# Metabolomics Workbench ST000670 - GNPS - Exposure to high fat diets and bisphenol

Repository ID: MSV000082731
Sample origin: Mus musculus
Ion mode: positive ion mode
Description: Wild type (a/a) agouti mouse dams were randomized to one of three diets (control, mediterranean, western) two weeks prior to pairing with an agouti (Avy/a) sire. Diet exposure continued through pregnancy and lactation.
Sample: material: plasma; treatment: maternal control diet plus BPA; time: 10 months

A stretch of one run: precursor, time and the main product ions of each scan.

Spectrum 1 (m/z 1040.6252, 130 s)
Ion m/z:
509.3788; 510.3568; 547.3320; 553.2588; 760.5792; 1040.6256
Rel. Int.:
4; 100; 8; 8; 54; 19

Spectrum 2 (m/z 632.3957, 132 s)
Ion m/z:
101.1081; 102.1282; 263.1289; 397.1991; 411.1796; 489.2866; 531.2745; 548.2891; 548.3608; 548.3787; 604.3315; 604.3628; 632.3936
Rel. Int.:
5; 35; 18; 8; 8; 5; 100; 6; 11; 8; 5; 8; 61

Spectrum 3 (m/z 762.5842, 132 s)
Ion m/z:
133.0841; 263.1289; 397.2008; 487.2856; 531.2739; 546.3541; 548.3394; 548.3649; 549.3394; 604.3666; 632.1694; 632.3918; 745.5504; 762.5853
Rel. Int.:
4; 4; 4; 4; 30; 4; 3; 3; 11; 3; 3; 45; 4; 100

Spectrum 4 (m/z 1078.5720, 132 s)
Ion m/z:
397.2010; 531.2758; 546.3538; 547.3574; 548.3031; 548.3585; 590.3295; 1078.5817
Rel. Int.:
5; 100; 16; 21; 33; 12; 5; 51

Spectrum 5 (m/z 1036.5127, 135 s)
Ion m/z:
503.3061; 531.2740; 548.2995; 553.2578; 716.5516; 1036.5129
Rel. Int.:
18; 27; 13; 4; 100; 9

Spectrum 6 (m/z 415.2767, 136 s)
Ion m/z:
313.2062; 331.2153; 355.2806; 399.3092; 415.2813
Rel. Int.:
9; 14; 9; 100; 12

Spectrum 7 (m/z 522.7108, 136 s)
Ion m/z:
104.1079; 124.9992; 184.0731; 313.2004; 331.2152; 355.2800; 373.2625; 399.3094; 415.2815; 455.1365; 493.3518; 504.3497; 511.2000; 511.3578
Rel. Int.:
15; 6; 100; 5; 18; 9; 8; 48; 13; 26; 10; 16; 79; 55

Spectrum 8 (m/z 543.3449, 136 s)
Ion m/z:
184.0735; 185.0771; 186.0775; 508.3679; 526.3786
Rel. Int.:
37; 15; 11; 5; 100

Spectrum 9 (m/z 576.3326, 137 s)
Ion m/z:
119.0855; 133.0654; 263.1279; 307.1186; 397.2015; 411.1773; 487.2784; 503.2547; 531.2776; 546.3530; 562.3286; 569.2330; 569.3408; 576.3358
Rel. Int.:
43; 9; 10; 5; 8; 6; 5; 7; 66; 13; 33; 66; 3; 100

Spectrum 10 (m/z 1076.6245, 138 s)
Ion m/z:
487.2795; 546.3547; 1069.7214; 1076.6228
Rel. Int.:
8; 67; 100; 16

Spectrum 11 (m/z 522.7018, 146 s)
Ion m/z:
104.1068; 124.9957; 184.0729; 504.3347; 504.3550
Rel. Int.:
12; 15; 100; 10; 18

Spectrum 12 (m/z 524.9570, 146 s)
Ion m/z:
86.0975; 104.1076; 124.9999; 184.0731; 185.0762; 341.3051; 506.3610; 507.3644
Rel. Int.:
5; 19; 8; 100; 14; 5; 21; 25

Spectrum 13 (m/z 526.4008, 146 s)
Ion m/z:
104.1075; 105.1108; 124.9996; 184.0734; 185.0763; 186.0776; 508.3669; 524.6974
Rel. Int.:
19; 7; 6; 100; 37; 23; 49; 5

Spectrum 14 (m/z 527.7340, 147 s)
Ion m/z:
104.1072; 105.1103; 124.9986; 184.0728; 185.0764; 186.0774; 187.0806; 343.3123; 507.3634; 508.3682; 509.3688; 525.6988
Rel. Int.:
19; 8; 8; 100; 51; 54; 11; 4; 5; 19; 49; 5

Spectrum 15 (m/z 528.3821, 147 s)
Ion m/z:
104.1071; 125.0004; 184.0729; 185.0760; 186.0768; 187.0815; 342.3091; 343.3060; 507.3635; 508.3622; 509.3670; 510.3742; 526.3827; 528.3823
Rel. Int.:
2; 1; 20; 13; 16; 4; 2; 2; 1; 2; 15; 6; 1; 100

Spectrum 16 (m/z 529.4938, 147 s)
Ion m/z:
104.1059; 184.0717; 185.0764; 186.0780; 187.0816; 188.0806; 470.3007; 508.3727; 509.3753; 510.3730; 511.3757; 527.3807; 527.4459
Rel. Int.:
4; 15; 22; 19; 9; 6; 16; 6; 11; 21; 9; 100; 4

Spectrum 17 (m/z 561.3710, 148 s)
Ion m/z:
327.2019; 523.4210; 540.4482; 561.3773
Rel. Int.:
35; 8; 100; 97

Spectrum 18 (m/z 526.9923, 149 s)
Ion m/z:
86.0972; 104.1074; 105.1105; 124.9998; 184.0733; 185.0768; 186.0777; 187.0810; 343.3127; 501.3762; 508.3670; 509.3691; 517.3510
Rel. Int.:
4; 20; 8; 9; 100; 48; 46; 7; 4; 8; 29; 35; 40

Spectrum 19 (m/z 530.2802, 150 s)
Ion m/z:
184.0733; 185.0758; 186.0788; 341.3072; 427.2796; 471.3061; 508.3672; 509.3695; 526.3772; 527.3806
Rel. Int.:
9; 7; 6; 4; 4; 38; 7; 7; 59; 100

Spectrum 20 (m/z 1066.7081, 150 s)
Ion m/z:
104.1078; 471.3077; 506.3578; 524.3710; 527.3818; 530.3812; 538.3872; 543.3453; 805.0295; 805.5305; 982.5864; 1047.7416; 1048.7363; 1066.7140
Rel. Int.:
1; 5; 1; 2; 2; 12; 3; 1; 3; 2; 3; 4; 1; 100

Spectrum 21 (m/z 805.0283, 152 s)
Ion m/z:
104.1069; 177.1103; 184.0731; 283.1745; 479.3950; 496.3400; 496.4204; 506.3611; 524.3704; 538.3864; 543.3466; 805.0294
Rel. Int.:
11; 6; 10; 53; 23; 37; 100; 11; 12; 5; 8; 90

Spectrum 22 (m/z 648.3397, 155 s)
Ion m/z:
184.0730; 203.1438; 219.1744; 583.3852
Rel. Int.:
6; 6; 100; 49

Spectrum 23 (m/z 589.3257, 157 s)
Ion m/z:
59.0631; 513.2944; 538.3829; 572.3698; 589.3304
Rel. Int.:
14; 46; 7; 100; 65

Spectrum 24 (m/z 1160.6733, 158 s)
Ion m/z:
337.0223; 393.0865; 524.3732; 525.1809; 581.2433; 637.3046; 1160.6705
Rel. Int.:
5; 5; 100; 13; 28; 11; 15

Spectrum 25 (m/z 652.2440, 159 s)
Ion m/z:
119.0855; 184.0736; 263.1270; 307.1186; 397.1992; 411.1760; 531.2720; 576.3342; 576.4014; 635.2899
Rel. Int.:
4; 13; 13; 4; 9; 9; 100; 39; 9; 13

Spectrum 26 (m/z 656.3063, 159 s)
Ion m/z:
527.1877; 582.2466; 583.2503; 638.3093; 639.3121
Rel. Int.:
6; 8; 31; 6; 100

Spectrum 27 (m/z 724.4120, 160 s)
Ion m/z:
88.1127; 581.2397; 637.3033; 682.3627; 695.3550; 724.4089
Rel. Int.:
18; 1; 3; 1; 13; 100

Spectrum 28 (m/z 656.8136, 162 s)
Ion m/z:
526.1838; 527.1874; 531.2752; 581.2443; 582.2474; 583.2503; 584.2531; 637.3075; 638.3096; 639.3137; 640.3163
Rel. Int.:
4; 9; 7; 11; 10; 40; 13; 28; 8; 100; 40

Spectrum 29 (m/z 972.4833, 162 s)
Ion m/z:
581.2448; 637.3054; 638.3124; 654.3333; 655.3377; 972.4858
Rel. Int.:
14; 100; 24; 32; 7; 16

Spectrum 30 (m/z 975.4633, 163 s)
Ion m/z:
581.2437; 582.2452; 637.3060; 638.3100; 639.3119; 654.3322; 655.3354; 659.2882; 660.2914; 972.4871; 972.9885; 975.4658
Rel. Int.:
23; 6; 100; 39; 5; 10; 6; 36; 17; 4; 5; 11

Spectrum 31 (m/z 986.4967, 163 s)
Ion m/z:
581.2438; 637.3060; 638.3090; 654.3323; 655.3372; 659.2886; 660.2906; 682.3630; 683.3669; 972.4849; 972.9885; 975.4624; 975.9656
Rel. Int.:
16; 100; 26; 21; 6; 23; 11; 94; 19; 8; 8; 24; 11

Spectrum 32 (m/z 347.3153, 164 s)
Ion m/z:
84.0789; 89.0613; 133.0815; 151.0943; 184.0710; 197.1201; 203.1779; 264.1396; 275.0398; 303.0410; 305.0721; 305.1741; 305.2250; 347.3128
Rel. Int.:
15; 35; 21; 100; 15; 12; 12; 21; 11; 11; 22; 11; 34; 26

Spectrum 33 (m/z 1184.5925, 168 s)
Ion m/z:
397.2011; 525.1794; 531.2743; 548.3003; 581.2433; 637.3051; 654.3318; 1184.5999
Rel. Int.:
5; 8; 100; 6; 29; 54; 10; 50

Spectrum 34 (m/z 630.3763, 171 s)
Ion m/z:
100.1118; 119.0848; 133.0642; 263.1281; 397.2017; 411.1833; 531.2734; 589.3243; 618.1823; 618.3663; 618.4957; 630.3784
Rel. Int.:
10; 14; 5; 6; 7; 5; 71; 3; 8; 48; 5; 100

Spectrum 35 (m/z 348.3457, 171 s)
Ion m/z:
57.0685; 71.0860; 105.0802; 107.0789; 136.0620; 137.1342; 177.0033; 239.2359; 313.2722; 331.2729; 331.2998
Rel. Int.:
5; 13; 12; 6; 7; 7; 4; 23; 100; 61; 17

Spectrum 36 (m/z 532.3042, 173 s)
Ion m/z:
119.0857; 120.0883; 133.0647; 134.0674; 149.0224; 263.1279; 264.1309; 307.1175; 308.1213; 397.2015; 398.2049; 411.1787; 412.1832; 473.3003
Rel. Int.:
100; 37; 21; 7; 6; 13; 11; 5; 5; 7; 19; 5; 14; 22

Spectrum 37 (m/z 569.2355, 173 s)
Ion m/z:
398.2064; 412.1821; 473.3016; 532.2780; 532.3721; 569.2305
Rel. Int.:
7; 4; 9; 94; 19; 100

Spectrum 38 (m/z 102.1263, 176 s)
Ion m/z:
60.0460; 60.0826; 102.1281
Rel. Int.:
93; 28; 100

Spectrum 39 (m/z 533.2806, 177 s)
Ion m/z:
119.0851; 120.0880; 121.0899; 133.0649; 134.0662; 236.1535; 244.1019; 264.1304; 265.1334; 308.1173; 399.2147; 413.1915; 474.2975; 533.2812
Rel. Int.:
42; 28; 5; 8; 4; 4; 3; 3; 5; 2; 6; 7; 5; 100

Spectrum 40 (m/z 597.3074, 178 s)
Ion m/z:
59.0624; 355.3234; 455.1372; 501.2958; 537.2869; 539.2564; 560.3697; 597.3102
Rel. Int.:
14; 4; 4; 39; 4; 8; 92; 100

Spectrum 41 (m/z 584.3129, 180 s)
Ion m/z:
159.0792; 175.0143; 184.0724; 483.1911; 521.3785; 538.3887; 539.2548; 539.3891; 584.3130
Rel. Int.:
16; 5; 12; 8; 12; 10; 61; 100; 59

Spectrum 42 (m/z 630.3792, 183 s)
Ion m/z:
419.1830; 531.2741; 553.2554; 630.3826
Rel. Int.:
4; 11; 100; 24

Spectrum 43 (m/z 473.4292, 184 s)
Ion m/z:
59.0591; 59.0686; 88.1132; 149.0240; 279.1556; 284.2988; 383.2998; 391.2872; 397.2000; 436.3358; 436.3625
Rel. Int.:
19; 6; 100; 44; 9; 93; 22; 27; 8; 26; 32

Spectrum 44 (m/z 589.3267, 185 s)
Ion m/z:
59.0621; 119.0852; 263.1260; 397.1991; 411.1830; 531.2729; 576.3298; 589.3282
Rel. Int.:
31; 5; 13; 9; 5; 100; 23; 55

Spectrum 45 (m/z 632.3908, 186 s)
Ion m/z:
165.0901; 431.3885; 607.4210; 624.4481
Rel. Int.:
33; 100; 12; 52

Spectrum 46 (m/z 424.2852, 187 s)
Ion m/z:
149.0230; 192.1361; 236.1643; 250.1786; 266.1704; 341.2340; 359.2483; 367.2809; 381.2896; 381.3111; 391.2838; 406.2924; 408.3058; 424.2847
Rel. Int.:
100; 9; 19; 72; 25; 60; 52; 30; 18; 12; 43; 17; 79; 21

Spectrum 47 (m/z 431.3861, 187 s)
Ion m/z:
149.0250; 163.1498; 165.0882; 198.1812; 228.1971; 244.1906; 250.1774; 341.2330; 359.2461; 364.2065; 381.3006; 408.2905; 424.2789; 431.3879
Rel. Int.:
14; 12; 37; 22; 29; 20; 33; 42; 74; 15; 24; 12; 24; 100

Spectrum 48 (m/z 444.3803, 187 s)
Ion m/z:
59.0625; 330.2534; 341.2375; 342.2409; 360.2536; 391.2861; 408.3055; 427.3544; 430.7705; 431.3038; 431.3807; 431.3949; 431.4147; 444.3758
Rel. Int.:
100; 13; 17; 25; 14; 11; 25; 22; 11; 11; 32; 42; 19; 64

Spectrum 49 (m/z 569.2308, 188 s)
Ion m/z:
184.0724; 534.3869; 552.4016; 569.2273
Rel. Int.:
56; 9; 100; 16

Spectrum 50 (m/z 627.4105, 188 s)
Ion m/z:
165.0915; 166.0954; 184.0721; 219.1738; 423.2504; 423.2954; 432.3980; 433.4004; 434.3902; 534.3860; 552.4007; 569.2292; 627.4080
Rel. Int.:
7; 6; 5; 65; 4; 5; 6; 9; 12; 6; 100; 54; 9

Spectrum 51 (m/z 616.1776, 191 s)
Ion m/z:
369.3353; 515.3099; 557.1624; 574.3838; 616.1763
Rel. Int.:
13; 47; 12; 100; 71

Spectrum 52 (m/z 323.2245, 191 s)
Ion m/z:
56.9668; 72.9593; 119.0799; 222.8024; 222.9067; 227.1846; 240.1540
Rel. Int.:
96; 9; 12; 33; 50; 100; 34

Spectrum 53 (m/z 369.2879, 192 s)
Ion m/z:
253.2523; 271.2667; 327.2894; 345.2997; 351.3071; 362.3297; 369.2875
Rel. Int.:
18; 6; 100; 53; 17; 10; 91

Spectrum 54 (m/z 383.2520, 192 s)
Ion m/z:
253.2551; 327.2892; 341.2368; 345.3009; 351.3076; 359.2473; 369.2878; 377.2526; 383.2562
Rel. Int.:
5; 64; 62; 33; 8; 44; 100; 5; 60

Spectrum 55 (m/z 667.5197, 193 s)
Ion m/z:
219.1740; 309.2079; 327.2188; 341.2366; 345.2315; 359.2470; 383.2435; 580.3830; 597.4039; 607.5008; 629.2430; 629.4026; 629.4849; 667.5176
Rel. Int.:
25; 4; 12; 11; 8; 9; 3; 4; 30; 13; 3; 35; 8; 100

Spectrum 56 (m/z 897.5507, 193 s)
Ion m/z:
367.2822; 553.2555; 719.5608
Rel. Int.:
14; 10; 100

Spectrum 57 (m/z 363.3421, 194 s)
Ion m/z:
57.0718; 71.0871; 253.2569; 254.2552; 272.2661; 327.2874; 328.2932; 346.3034
Rel. Int.:
4; 5; 5; 20; 5; 6; 100; 51

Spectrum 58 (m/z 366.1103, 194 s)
Ion m/z:
254.2564; 302.2937; 328.2934; 346.3018; 346.3248; 363.3297
Rel. Int.:
17; 6; 100; 42; 6; 9

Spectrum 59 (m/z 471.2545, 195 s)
Ion m/z:
301.1378; 328.2918; 346.3120; 413.2675; 413.3268; 471.2552
Rel. Int.:
5; 27; 11; 100; 4; 54

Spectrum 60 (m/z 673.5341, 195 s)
Ion m/z:
329.2420; 367.2845; 389.2652; 546.3560; 578.4142; 578.4373; 602.3537; 631.5183; 638.4283; 673.5364
Rel. Int.:
68; 13; 6; 6; 6; 5; 100; 5; 19; 33

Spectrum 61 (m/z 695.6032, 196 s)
Ion m/z:
329.2418; 350.3051; 351.3079; 367.2801; 602.3558; 631.5178; 638.4196; 673.4201; 673.5307; 695.6017
Rel. Int.:
61; 6; 100; 13; 43; 4; 4; 4; 27; 31

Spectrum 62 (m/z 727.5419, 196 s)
Ion m/z:
327.2202; 329.2439; 345.2292; 351.3082; 359.2493; 383.2493; 443.2678; 602.3593; 607.4974; 667.5195; 673.5290; 695.3632; 695.5958; 727.5377
Rel. Int.:
7; 9; 5; 50; 4; 5; 20; 8; 9; 100; 8; 4; 11; 7

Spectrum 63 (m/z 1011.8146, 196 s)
Ion m/z:
327.2199; 345.2306; 351.3077; 443.2667; 574.3968; 667.5165; 673.5351; 727.5408; 1011.8060
Rel. Int.:
5; 6; 4; 7; 4; 100; 6; 13; 51

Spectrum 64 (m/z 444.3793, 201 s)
Ion m/z:
59.0625; 342.2414; 431.1776; 431.3845; 444.3795
Rel. Int.:
91; 4; 4; 30; 100

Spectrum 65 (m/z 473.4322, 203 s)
Ion m/z:
88.1128; 149.0231; 167.0334; 279.1633; 391.2834
Rel. Int.:
17; 100; 11; 6; 28

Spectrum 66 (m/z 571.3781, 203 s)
Ion m/z:
104.1078; 184.0749; 391.2849; 413.2680; 473.2523; 473.2756; 473.3272; 473.3402; 473.3944; 473.4360; 505.2650; 534.3251; 534.3929; 571.3773
Rel. Int.:
53; 14; 87; 33; 45; 24; 45; 12; 31; 28; 16; 20; 100; 34

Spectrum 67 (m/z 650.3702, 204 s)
Ion m/z:
531.2826; 534.3215; 590.3569; 650.3696
Rel. Int.:
18; 8; 88; 100

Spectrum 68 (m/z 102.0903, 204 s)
Ion m/z:
60.0466; 60.0824; 102.0913
Rel. Int.:
100; 30; 38

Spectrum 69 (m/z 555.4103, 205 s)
Ion m/z:
104.1042; 184.0715; 185.0743; 186.0754; 187.0792; 391.3052; 414.3756; 436.3447; 442.3669; 460.3790; 478.3366; 478.3857; 537.4071; 555.4080
Rel. Int.:
2; 14; 4; 6; 3; 2; 2; 3; 4; 8; 2; 19; 5; 100

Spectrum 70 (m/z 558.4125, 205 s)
Ion m/z:
184.0711; 185.0754; 369.3384; 478.3874; 499.3341; 537.3994; 555.3225; 555.4094; 558.4098
Rel. Int.:
5; 5; 5; 8; 31; 8; 4; 96; 100

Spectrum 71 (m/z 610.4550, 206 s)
Ion m/z:
184.0732; 552.4013; 560.4072; 565.2493; 578.4167
Rel. Int.:
17; 25; 9; 5; 100

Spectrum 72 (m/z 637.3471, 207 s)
Ion m/z:
184.0730; 534.3923; 552.4030; 581.2795
Rel. Int.:
21; 11; 100; 6

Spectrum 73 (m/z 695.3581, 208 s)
Ion m/z:
59.0629; 581.2761; 637.3333; 654.3345; 682.3674; 682.4474; 695.3625
Rel. Int.:
8; 3; 34; 3; 47; 2; 100

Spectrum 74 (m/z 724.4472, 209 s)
Ion m/z:
88.1125; 637.3468; 682.3611; 695.3617
Rel. Int.:
9; 6; 14; 100

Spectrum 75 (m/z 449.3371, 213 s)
Ion m/z:
59.0619; 413.2631; 425.3214; 449.3334
Rel. Int.:
100; 47; 27; 41

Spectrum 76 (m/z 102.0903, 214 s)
Ion m/z:
60.0465; 60.0824; 102.0915
Rel. Int.:
100; 38; 52

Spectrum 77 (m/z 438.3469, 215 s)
Ion m/z:
133.0870; 149.0242; 150.0263; 195.0153; 195.0534; 219.0557; 237.0304; 237.0654; 237.0970; 239.1481; 279.0943; 393.2924; 397.2954; 438.3457
Rel. Int.:
14; 35; 15; 31; 7; 31; 8; 18; 15; 22; 100; 10; 7; 27

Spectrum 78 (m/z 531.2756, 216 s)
Ion m/z:
119.0854; 133.0642; 135.0802; 235.1485; 251.0446; 263.1260; 307.1160; 363.1735; 397.1997; 411.1768; 419.2285; 475.3029; 492.4042; 531.2750
Rel. Int.:
48; 15; 3; 4; 4; 3; 6; 8; 9; 5; 4; 9; 8; 100

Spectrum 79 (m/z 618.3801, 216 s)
Ion m/z:
88.1129; 397.1981; 411.1815; 531.2758; 531.3257; 531.3885; 558.3104; 618.3777
Rel. Int.:
25; 17; 6; 100; 10; 4; 5; 80

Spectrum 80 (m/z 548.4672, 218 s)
Ion m/z:
119.0851; 133.0640; 184.0731; 251.2007; 263.1283; 279.2299; 391.2836; 397.2012; 496.3398; 496.3809; 496.4278; 531.2763; 531.4364; 548.4639
Rel. Int.:
44; 15; 16; 7; 6; 17; 12; 9; 67; 6; 8; 100; 10; 22

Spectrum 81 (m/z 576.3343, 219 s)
Ion m/z:
119.0847; 133.0649; 279.2328; 307.1130; 397.1980; 411.1819; 496.3363; 496.3596; 531.2753; 531.4439; 548.3803; 548.4639; 559.4611; 576.3329
Rel. Int.:
27; 8; 15; 6; 16; 8; 7; 4; 100; 9; 12; 13; 9; 46

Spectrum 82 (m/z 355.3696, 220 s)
Ion m/z:
298.3092; 310.3115; 332.1966; 332.2895
Rel. Int.:
100; 4; 8; 62

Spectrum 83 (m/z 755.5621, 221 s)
Ion m/z:
126.0204; 355.2632; 365.1356; 391.2825; 415.3068; 436.3390; 462.2670; 478.3896; 480.2743; 498.2881; 695.5637; 720.5181; 738.5296; 738.5513
Rel. Int.:
13; 12; 11; 21; 12; 21; 32; 90; 100; 66; 12; 9; 11; 13

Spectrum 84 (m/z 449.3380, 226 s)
Ion m/z:
59.0617; 301.1420; 381.2991; 413.2656; 449.3365
Rel. Int.:
44; 8; 8; 100; 17

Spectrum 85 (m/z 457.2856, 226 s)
Ion m/z:
173.0421; 289.0994; 341.2344; 345.1643; 359.2444; 373.2640; 397.2866; 401.2231; 413.2658; 415.2970; 449.3350; 449.3740; 457.2850
Rel. Int.:
4; 12; 14; 11; 12; 10; 6; 41; 100; 11; 50; 5; 33

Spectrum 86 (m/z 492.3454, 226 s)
Ion m/z:
102.1273; 307.1148; 341.2365; 345.1606; 359.2490; 363.1739; 373.2547; 401.2198; 413.2684; 415.3023; 449.3332; 457.2886; 475.3003; 492.3420
Rel. Int.:
100; 16; 28; 27; 17; 44; 20; 52; 33; 17; 25; 66; 29; 68

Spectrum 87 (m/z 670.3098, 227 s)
Ion m/z:
475.2986; 492.3416; 492.4023; 541.1517; 597.2188; 653.2796; 653.3652; 653.3871; 670.3062
Rel. Int.:
5; 10; 12; 10; 27; 100; 7; 5; 12

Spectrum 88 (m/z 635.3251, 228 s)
Ion m/z:
163.1104; 177.1286; 219.1735; 361.0975; 365.3146; 383.3318; 401.3424; 467.1361; 523.2009; 579.2629; 594.1501; 635.3233
Rel. Int.:
6; 4; 4; 4; 5; 20; 84; 9; 23; 20; 6; 100

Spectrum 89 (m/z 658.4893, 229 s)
Ion m/z:
133.0651; 177.0909; 401.3402; 459.2592; 467.1468; 523.1970; 523.2249; 555.2949; 579.2668; 617.1789; 635.2844; 635.3235; 635.4467; 658.4879
Rel. Int.:
3; 34; 2; 3; 3; 2; 2; 2; 7; 2; 4; 17; 2; 100

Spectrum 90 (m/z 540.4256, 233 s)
Ion m/z:
358.3081; 478.3907; 517.3508; 540.4292
Rel. Int.:
5; 10; 100; 92

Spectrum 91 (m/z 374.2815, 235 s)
Ion m/z:
293.1836; 310.3108; 319.2017; 319.2997; 374.2808
Rel. Int.:
12; 100; 19; 5; 48
